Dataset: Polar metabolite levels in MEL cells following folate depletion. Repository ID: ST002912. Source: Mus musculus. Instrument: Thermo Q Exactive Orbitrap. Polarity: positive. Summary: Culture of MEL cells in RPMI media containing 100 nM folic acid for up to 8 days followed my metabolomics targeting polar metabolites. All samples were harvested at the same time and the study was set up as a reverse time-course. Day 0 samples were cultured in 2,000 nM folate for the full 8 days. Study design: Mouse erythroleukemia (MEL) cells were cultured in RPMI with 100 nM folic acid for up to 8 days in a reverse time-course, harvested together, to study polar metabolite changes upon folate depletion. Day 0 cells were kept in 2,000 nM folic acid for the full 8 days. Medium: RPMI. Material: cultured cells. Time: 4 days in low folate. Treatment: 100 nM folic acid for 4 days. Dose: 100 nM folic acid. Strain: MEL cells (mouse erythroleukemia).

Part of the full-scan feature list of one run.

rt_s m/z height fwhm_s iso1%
148 171.186 8.8e4 6 -
148 281.222 8.4e4 20 -
148 838.628 8.2e4 6 -
148 131.162 8.0e4 6 -
148 334.295 7.5e4 34 -
148 254.175 7.4e4 12 -
148 150.113 7.3e4 6 -
148 256.227 6.0e4 9 -
148 294.122 5.7e4 4 -
148 272.185 5.4e4 4 -
148 276.180 5.0e4 4 -
148 544.457 4.8e4 4 -
150 838.556 9.5e4 25 -
150 173.129 9.3e4 6 -
150 778.536 9.2e4 23 -
150 743.539 8.6e4 6 -
150 170.109 8.4e4 6 -
150 183.169 6.3e4 7 -
150 170.118 6.3e4 7 -
150 370.222 5.4e4 4 -
150 288.180 5.2e4 4 -
151 254.115 1.8e5 8 -
151 257.153 1.0e5 7 -
151 346.310 8.9e4 32 -
151 318.300 8.3e4 34 -
151 184.133 8.3e4 44 -
151 429.279 7.1e4 7 -
151 280.162 5.3e4 4 -
151 328.211 4.9e4 4 -
151 259.982 4.9e4 3 -
153 198.053 5.9e5 13 -
153 172.097 2.4e5 18 -
153 286.117 2.2e5 53 -
153 204.069 1.7e5 29 -
153 272.295 9.0e4 25 -
153 739.509 7.6e4 7 -
153 340.348 6.3e4 4 -
153 263.139 5.8e4 6 -
153 296.045 4.9e4 4 -
154 138.091 2.2e5 13 -
154 759.606 9.7e4 10 -
154 155.107 8.6e4 10 -
154 372.347 8.3e4 18 -
154 207.124 7.4e4 13 -
154 267.195 7.0e4 4 -
154 681.482 6.7e4 10 -
154 245.149 5.7e4 7 -
154 209.154 5.4e4 6 -
154 292.284 5.4e4 4 -
154 354.227 4.9e4 7 -
154 262.165 7.0e4 6 -
156 339.264 2.8e5 333 -
156 312.326 1.3e5 42 -
156 199.086 1.2e5 12 -
156 227.087 1.0e5 9 -
156 125.082 8.8e4 7 -
156 836.541 7.8e4 13 -
156 310.310 7.6e4 19 -
156 130.050 7.4e4 6 -
156 206.139 7.3e4 7 -
156 614.483 7.3e4 6 -
156 163.133 6.7e4 7 -
156 248.222 6.7e4 7 -
156 354.124 6.5e4 142 -
156 283.190 6.3e4 4 -
156 272.138 5.6e4 7 -
156 292.175 6.1e4 16 -
157 186.058 2.3e5 29 -
157 254.160 1.3e5 19 -
157 245.222 1.1e5 222 -
157 266.091 7.0e4 4 -
157 150.112 7.0e4 7 -
157 258.170 6.2e4 4 -
157 465.377 5.1e4 4 -
158 169.076 3.4e5 13 -
158 197.158 1.6e5 13 -
158 284.331 8.3e4 62 -
158 778.572 7.0e4 6 -
158 299.054 5.2e4 4 -
158 384.311 4.8e4 4 -
160 305.303 1.1e5 41 -
160 131.162 1.0e5 63 -
160 204.087 7.7e4 10 -
160 125.107 7.6e4 10 -
160 211.200 6.8e4 7 -
160 78.956 6.3e4 6 -
160 496.421 5.7e4 4 -
160 140.107 5.5e4 7 -
160 342.191 5.4e4 4 -
160 288.217 4.9e4 6 -
161 89.060 2.8e5 18 -
161 169.126 2.6e5 15 -
161 173.078 1.9e5 9 -
161 133.086 1.4e5 16 -
161 274.257 1.3e5 51 -
161 145.097 9.3e4 12 -
161 97.991 8.4e4 6 -
161 149.013 7.2e4 9 -
161 156.102 6.7e4 9 -
161 370.222 6.0e4 7 -
163 353.120 3.8e5 278 -
163 159.082 9.4e4 6 -
163 269.179 8.0e4 9 -
163 165.113 7.9e4 12 -
163 721.555 7.4e4 23 -
163 199.049 7.2e4 12 -
163 274.132 6.5e4 12 -
163 153.051 6.4e4 6 -
163 311.185 6.4e4 4 -
163 297.242 5.9e4 10 -
163 373.242 5.6e4 7 -
163 211.169 5.6e4 6 -
163 274.165 5.2e4 4 -
164 251.123 1.8e5 15 -
164 74.060 1.8e5 16 -
164 176.139 1.3e5 13 -
164 309.086 1.1e5 28 -
164 112.076 1.1e5 13 -
164 170.045 8.0e4 13 -
164 794.565 7.3e4 15 -
164 793.555 7.3e4 7 -
164 461.272 7.2e4 4 -
164 336.310 7.0e4 7 -
164 254.194 6.3e4 16 -
164 356.066 5.7e4 6 -
164 304.248 5.5e4 4 -
164 383.217 4.9e4 7 -
165 368.425 6.2e4 48 -
166 162.058 4.9e5 28 -
166 131.081 4.3e5 13 -
166 136.062 1.6e5 28 -
166 70.065 1.2e5 38 -
166 830.567 9.3e4 13 -
166 198.112 9.1e4 38 -
166 214.253 9.1e4 29 -
166 257.153 9.0e4 4 -
166 206.139 8.7e4 13 -
166 242.175 8.6e4 13 -
166 301.285 7.6e4 6 -
166 181.108 7.3e4 9 -
166 188.056 6.1e4 9 -
166 762.527 6.0e4 6 -
166 550.628 5.5e4 7 -
166 371.326 5.1e4 4 -
167 304.299 4.6e5 45 -
167 296.098 3.9e5 16 -
167 253.191 3.3e5 22 -
167 743.576 6.4e4 6 -
167 402.357 5.2e4 22 -
167 411.045 5.1e4 4 -
169 114.111 2.6e5 268 -
169 281.179 1.3e5 40 -
169 748.525 1.1e5 16 -
169 570.457 9.4e4 113 -
169 279.206 7.9e4 22 -
169 305.243 5.8e4 22 -
169 320.163 5.7e4 9 -
169 100.112 5.4e4 9 -
169 263.081 5.1e4 4 -
169 340.212 5.0e4 4 -
170 131.090 1.7e5 19 -
170 129.102 6.8e4 15 -
170 98.096 6.2e4 13 -
170 142.086 6.0e4 12 -
170 842.660 5.4e4 7 -
170 211.169 5.2e4 16 -
172 217.107 3.1e5 42 -
172 244.263 2.2e5 31 -
172 152.071 1.6e5 22 -
172 208.154 1.3e5 15 -
172 217.155 9.2e4 18 -
172 112.076 9.0e4 21 -
172 228.123 7.8e4 10 -
172 627.534 7.2e4 7 -
172 284.294 7.1e4 12 -
172 267.195 6.1e4 6 -
172 798.538 6.1e4 7 -
172 297.102 4.8e4 10 -
173 235.117 2.4e5 40 -
173 252.144 1.9e5 40 -
173 156.102 5.7e4 6 -
175 258.170 5.9e4 10 -
176 157.097 7.9e4 19 -
176 211.180 5.4e4 28 -
176 257.100 5.2e4 4 -
178 275.233 5.3e4 9 -
179 314.180 1.0e5 19 -
179 154.097 9.1e4 18 -
179 123.050 8.1e4 7 -
179 191.061 7.7e4 19 -
179 155.081 7.3e4 12 -
180 187.054 6.4e5 21 -
180 286.310 1.1e5 51 -
180 731.605 5.5e4 6 -
180 238.180 4.9e4 6 -
182 274.201 5.3e4 22 -
182 330.191 5.0e4 4 -
183 129.075 3.2e5 10 -
183 124.052 1.9e5 12 -
183 313.248 9.1e4 25 -
